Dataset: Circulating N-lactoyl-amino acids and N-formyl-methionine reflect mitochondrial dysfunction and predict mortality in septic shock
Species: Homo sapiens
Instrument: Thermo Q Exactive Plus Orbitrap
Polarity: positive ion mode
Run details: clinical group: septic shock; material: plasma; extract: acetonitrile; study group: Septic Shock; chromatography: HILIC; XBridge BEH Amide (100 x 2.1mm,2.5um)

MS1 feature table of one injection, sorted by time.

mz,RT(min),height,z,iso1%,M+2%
796.774,5.54,3.7e5,-,-,-
390.947,5.54,3.6e5,-,-,-
562.863,5.54,3.6e5,-,-,-
594.920,5.54,3.3e5,-,-,-
758.839,5.54,3.1e5,-,-,-
121.029,5.54,2.9e5,-,-,-
368.926,5.54,2.7e5,-,-,-
94.927,5.54,2.5e5,-,-,-
303.879,5.54,2.4e5,-,-,-
894.751,5.54,2.4e5,-,-,-
98.926,5.54,2.2e5,-,-,-
504.841,5.54,2.1e5,-,-,-
406.845,5.54,1.8e5,-,-,-
365.916,5.54,1.7e5,-,-,-
114.893,5.54,1.3e5,-,-,-
94.925,5.54,1.1e5,-,-,-
441.958,5.56,6.6e5,-,-,-
345.979,5.56,5.6e5,-,-,-
338.002,5.56,5.0e5,-,-,-
136.995,5.56,3.4e5,-,-,-
136.099,5.56,1.8e5,-,-,-
443.957,5.56,1.8e5,-,-,-
768.715,5.56,1.6e5,-,-,-
367.150,5.56,1.1e5,-,-,-
152.022,5.58,1.2e6,-,-,-
308.984,5.58,9.1e5,-,-,-
403.943,5.58,8.5e5,-,-,-
193.038,5.58,6.0e5,-,-,-
539.935,5.58,4.3e5,-,-,-
216.042,5.58,3.8e5,-,-,-
430.794,5.58,2.1e5,-,-,-
136.917,5.58,1.5e5,-,-,-
528.771,5.58,1.1e5,-,-,-
631.785,5.58,8.2e4,-,-,-
374.809,5.60,1.0e6,-,-,-
241.095,5.60,4.0e5,-,-,-
474.765,5.60,3.3e5,-,-,-
203.139,5.60,2.7e5,-,-,-
94.933,5.60,2.7e5,-,-,-
632.760,5.60,2.6e5,-,-,-
109.917,5.60,2.3e5,-,-,-
434.830,5.60,1.7e5,-,-,-
634.761,5.60,1.5e5,-,-,-
176.955,5.60,9.8e4,-,-,-
86.096,5.60,8.7e4,-,-,-
144.066,5.60,6.7e4,-,-,-
405.079,5.61,1.2e6,-,-,-
138.920,5.61,9.0e5,-,-,-
396.022,5.61,5.6e5,-,-,-
412.764,5.61,4.7e5,-,-,-
336.853,5.61,3.5e5,-,-,-
118.061,5.61,2.5e5,-,-,-
278.830,5.61,2.5e5,-,-,-
251.020,5.61,2.2e5,-,-,-
572.741,5.61,2.1e5,-,-,-
634.739,5.61,2.0e5,-,-,-
534.786,5.61,2.0e5,-,-,-
414.762,5.61,1.6e5,-,-,-
476.763,5.61,1.4e5,-,-,-
674.676,5.61,9.5e4,-,-,-
314.787,5.63,1.2e6,-,-,-
276.832,5.63,8.6e5,-,-,-
376.788,5.63,7.1e5,-,-,-
361.174,5.63,6.2e5,-,-,-
316.785,5.63,5.3e5,-,-,-
178.951,5.63,5.2e5,-,-,-
210.122,5.63,4.2e5,-,-,-
234.840,5.63,3.6e5,-,-,-
213.064,5.63,3.6e5,-,-,-
476.744,5.63,3.5e5,-,-,-
414.744,5.63,3.4e5,-,-,-
288.075,5.63,2.3e5,-,-,-
378.786,5.63,2.3e5,-,-,-
293.954,5.63,2.2e5,-,-,-
201.066,5.63,2.2e5,-,-,-
370.754,5.63,2.0e5,-,-,-
205.086,5.63,1.7e5,-,-,-
276.928,5.63,1.7e5,-,-,-
338.832,5.63,1.6e5,-,-,-
478.742,5.63,1.6e5,-,-,-
144.102,5.65,1.1e6,-,-,-
246.237,5.65,1.0e6,-,-,-
323.218,5.65,1.0e6,-,-,-
175.108,5.65,6.1e5,-,-,-
74.060,5.65,6.1e5,-,-,-
237.181,5.65,5.8e5,-,-,-
233.933,5.65,4.9e5,-,-,-
197.975,5.65,3.4e5,-,-,-
576.700,5.65,2.2e5,-,-,-
638.700,5.65,2.1e5,-,-,-
333.889,5.65,1.8e5,-,-,-
514.700,5.65,1.8e5,-,-,-
416.742,5.65,1.7e5,-,-,-
676.655,5.65,1.3e5,-,-,-
372.752,5.65,1.2e5,-,-,-
678.653,5.65,1.2e5,-,-,-
81.045,5.65,7.8e4,-,-,-
91.054,5.65,7.8e4,-,-,-
172.166,5.67,1.2e6,-,-,-
163.110,5.67,8.1e5,-,-,-
